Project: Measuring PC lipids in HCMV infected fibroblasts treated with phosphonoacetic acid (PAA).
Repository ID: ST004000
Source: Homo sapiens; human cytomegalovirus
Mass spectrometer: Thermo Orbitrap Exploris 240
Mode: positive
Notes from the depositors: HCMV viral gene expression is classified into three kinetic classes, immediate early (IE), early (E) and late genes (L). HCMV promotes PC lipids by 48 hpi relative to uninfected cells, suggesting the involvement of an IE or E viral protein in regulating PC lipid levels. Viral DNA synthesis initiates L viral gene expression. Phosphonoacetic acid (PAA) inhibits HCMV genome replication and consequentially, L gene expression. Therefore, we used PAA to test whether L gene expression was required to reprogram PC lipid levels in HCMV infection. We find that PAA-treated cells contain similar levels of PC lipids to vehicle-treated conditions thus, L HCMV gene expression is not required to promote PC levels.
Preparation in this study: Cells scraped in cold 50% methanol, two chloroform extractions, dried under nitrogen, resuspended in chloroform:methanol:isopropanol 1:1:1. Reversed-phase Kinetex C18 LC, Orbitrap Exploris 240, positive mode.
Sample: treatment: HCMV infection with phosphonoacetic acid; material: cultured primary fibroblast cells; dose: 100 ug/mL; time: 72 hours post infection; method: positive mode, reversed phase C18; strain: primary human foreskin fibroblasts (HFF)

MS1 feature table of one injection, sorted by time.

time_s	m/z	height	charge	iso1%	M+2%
656	545.4388	6.7e4	-	-	-
656	1475.0679	3.9e5	1	74	44
656	482.4043	1.2e5	-	-	-
656	1458.0422	1.0e5	1	101	64
656	574.4467	6.4e4	-	-	-
657	699.2555	1.2e5	-	-	-
657	1502.0063	1.2e5	-	-	-
657	707.4909	1.0e5	-	-	-
657	467.4935	9.3e4	-	-	-
657	1006.8174	6.3e4	-	-	-
658	1482.0323	1.1e5	-	-	-
658	762.2177	6.6e4	-	-	-
659	532.3994	1.6e5	-	-	-
659	850.6103	6.5e4	-	-	-
660	1350.3715	4.5e5	1	132	-
660	700.6271	1.6e5	-	-	-
660	876.8014	1.4e5	1	47	-
660	793.7110	1.3e5	-	-	-
660	784.7209	9.3e4	-	-	-
660	834.7545	7.8e4	-	-	-
661	848.7692	7.2e4	-	-	-
661	712.4862	6.6e4	-	-	-
661	815.5860	6.2e4	-	-	-
662	1501.0822	7.4e4	1	90	-
663	610.6248	6.1e4	-	-	-
664	792.7074	1.8e5	-	-	-
664	258.2701	7.7e4	-	-	-
664	556.4420	6.5e4	-	-	-
665	590.4778	9.1e4	-	-	-
665	821.5217	8.2e4	-	-	-
666	217.1071	8.7e4	-	-	-
666	236.1727	7.9e4	-	-	-
666	496.4197	7.4e4	-	-	-
666	575.1751	6.7e4	-	-	-
667	956.8031	1.1e5	-	-	-
667	540.4470	6.0e4	-	-	-
668	818.7232	1.2e5	1	64	-
668	902.8168	7.1e4	-	-	-
668	313.1434	6.8e4	-	-	-
668	497.3816	6.3e4	-	-	-
668	782.5665	6.3e4	-	-	-
669	239.2247	1.5e5	-	-	-
669	860.7712	8.0e4	-	-	-
669	318.2444	7.3e4	-	-	-
669	864.6262	6.6e4	-	-	-
670	278.2455	8.6e4	-	-	-
670	238.1671	6.5e4	-	-	-
671	207.1856	9.1e4	-	-	-
672	680.7029	6.8e4	-	-	-
673	591.4367	7.6e4	-	-	-
673	556.4417	6.5e4	-	-	-
674	907.7283	7.9e5	1	54	23
674	982.8193	1.5e5	1	72	-
674	978.7898	1.3e5	-	-	-
674	791.5619	1.0e5	-	-	-
674	718.8373	7.9e4	-	-	-
675	863.6909	6.5e5	1	76	28
675	885.6726	6.4e5	1	69	24
675	768.7072	3.9e5	1	62	-
675	852.8007	3.1e5	1	60	25
675	901.6465	2.3e5	1	82	-
675	838.7867	1.7e5	-	-	-
675	824.7699	1.7e5	-	-	-
675	810.7540	1.5e5	1	83	-
675	324.2468	8.1e4	-	-	-
675	536.1652	6.6e4	-	-	-
675	224.2009	6.3e4	-	-	-
676	590.4331	1.8e5	-	-	-
676	559.4934	1.2e5	-	-	-
676	862.6467	8.2e4	1	78	-
677	1425.3912	5.3e5	1	96	84
677	1424.3907	3.5e5	-	-	-
677	762.2194	9.4e4	-	-	-
677	626.2818	9.0e4	-	-	-
677	612.1821	7.0e4	-	-	-
678	369.3516	3.1e5	1	28	-
678	221.1172	8.5e4	-	-	-
678	582.8623	8.1e4	-	-	-
678	640.6613	6.6e4	-	-	-
679	331.2485	6.5e4	-	-	-
679	424.8966	6.3e4	-	-	-
680	864.8008	4.1e5	1	48	27
680	760.8218	8.6e4	-	-	-
680	488.8723	8.3e4	-	-	-
680	520.4358	7.5e4	-	-	-
681	878.8169	6.3e5	1	57	22
681	836.7702	5.0e5	1	56	-
681	850.7857	3.3e5	1	57	-
681	799.6785	1.6e5	1	63	-
681	210.1853	7.0e4	-	-	-
681	782.5666	6.3e4	-	-	-
682	815.6527	8.0e4	-	-	-
682	238.1671	6.2e4	-	-	-
682	257.2668	5.4e5	-	-	-
682	447.3467	1.5e5	-	-	-
682	489.3129	1.2e5	-	-	-
682	753.5680	1.0e5	-	-	-
682	497.3812	7.1e4	-	-	-
682	492.8839	7.0e4	-	-	-
683	758.5694	7.4e4	-	-	-
684	443.2194	1.1e5	-	-	-
684	687.2016	8.6e4	-	-	-
684	812.5420	7.7e4	-	-	-
685	279.0933	2.4e5	-	-	-
685	362.9262	1.6e5	-	-	-
685	577.4209	1.0e5	-	-	-
685	311.2344	9.9e4	-	-	-
685	779.5568	7.2e4	-	-	-
685	438.3786	6.3e4	-	-	-
686	890.8166	3.6e5	1	71	-
686	825.6938	2.0e5	-	-	-
686	844.7392	1.6e5	-	-	-
687	904.8324	5.9e5	1	61	25
687	862.7858	5.2e5	1	56	-
687	876.8011	3.2e5	1	63	-
687	841.6678	1.1e5	-	-	-
687	835.2391	1.0e5	-	-	-
687	318.2444	9.0e4	-	-	-
687	562.4464	8.9e4	-	-	-
687	251.1641	6.9e4	-	-	-
687	824.7700	6.5e4	-	-	-
687	594.6013	6.2e4	-	-	-
688	894.7547	1.2e5	-	-	-
688	782.7233	1.1e5	1	58	-
688	213.2043	1.0e5	-	-	-
688	980.8623	9.5e4	-	-	-
688	691.4047	7.0e4	-	-	-
688	266.2226	6.7e4	-	-	-
689	826.6976	8.6e4	-	-	-
689	744.6650	8.4e4	-	-	-
689	845.7415	8.4e4	-	-	-
689	718.8373	7.0e4	-	-	-
690	688.6027	3.2e5	1	57	-
690	611.1845	1.3e5	-	-	-
690	730.6497	1.3e5	-	-	-
690	700.2526	6.7e4	-	-	-
690	556.4415	6.7e4	-	-	-
691	560.4306	1.3e5	-	-	-
691	772.6964	1.2e5	-	-	-
691	473.4397	6.2e4	-	-	-
692	1498.4092	3.0e5	1	133	-
692	870.7543	2.4e5	1	55	-
692	912.8014	1.1e5	-	-	-
692	467.4936	9.1e4	-	-	-
692	355.0698	7.3e4	-	-	-
692	424.8969	7.2e4	-	-	-
693	808.7386	3.1e5	1	54	-
693	902.8172	2.1e5	1	65	-
693	954.8474	1.2e5	1	54	-
693	851.7893	1.1e5	-	-	-
693	313.1434	7.6e4	-	-	-
693	545.4395	6.2e4	-	-	-
694	930.8481	4.0e5	1	61	35
694	888.8014	3.0e5	1	73	-
694	916.8325	2.2e5	1	65	-
694	892.8294	1.4e5	1	73	-
694	526.4309	1.2e5	-	-	-
694	851.7103	1.2e5	1	81	-
694	570.4573	9.1e4	-	-	-
694	926.8170	8.6e4	-	-	-
694	531.4618	7.7e4	-	-	-
694	468.0052	6.0e4	-	-	-
695	550.4101	9.2e4	-	-	-
695	258.2703	7.1e4	-	-	-
695	451.3753	6.9e4	-	-	-
695	556.2547	6.4e4	-	-	-
696	643.5427	3.0e5	1	55	-
696	722.6811	2.9e5	1	47	-
696	680.6336	2.8e5	1	70	-
696	694.6495	1.7e5	1	66	-
696	638.5870	1.7e5	1	54	-
696	708.6649	1.3e5	-	-	-
696	1033.8201	9.4e4	-	-	-
696	685.4353	9.4e4	-	-	-
697	665.6060	1.2e5	-	-	-
697	920.7703	9.8e4	1	88	-
697	707.4907	8.2e4	-	-	-
697	625.2363	7.8e4	-	-	-
698	919.8509	1.3e5	-	-	-
698	724.5336	8.4e4	-	-	-
698	907.2600	8.0e4	-	-	-
698	295.1901	6.0e4	-	-	-
699	938.8169	9.6e4	-	-	-
699	669.5579	8.9e4	-	-	-
699	278.2454	7.6e4	-	-	-
700	834.7543	3.7e5	1	49	18
700	294.9388	2.1e5	-	-	-
701	838.7857	5.7e5	1	64	30
701	654.3135	1.4e5	-	-	-
701	217.1071	9.4e4	-	-	-
701	510.0522	9.2e4	-	-	-
701	872.6507	7.7e4	-	-	-
702	880.8323	7.6e5	1	60	21
702	852.8007	4.6e5	1	73	16
702	866.8132	4.3e5	1	62	-
702	664.6027	2.2e5	-	-	-
702	706.6498	2.1e5	-	-	-
702	914.8167	2.1e5	1	58	-
702	801.6941	1.9e5	-	-	-
702	928.8329	1.6e5	1	63	-
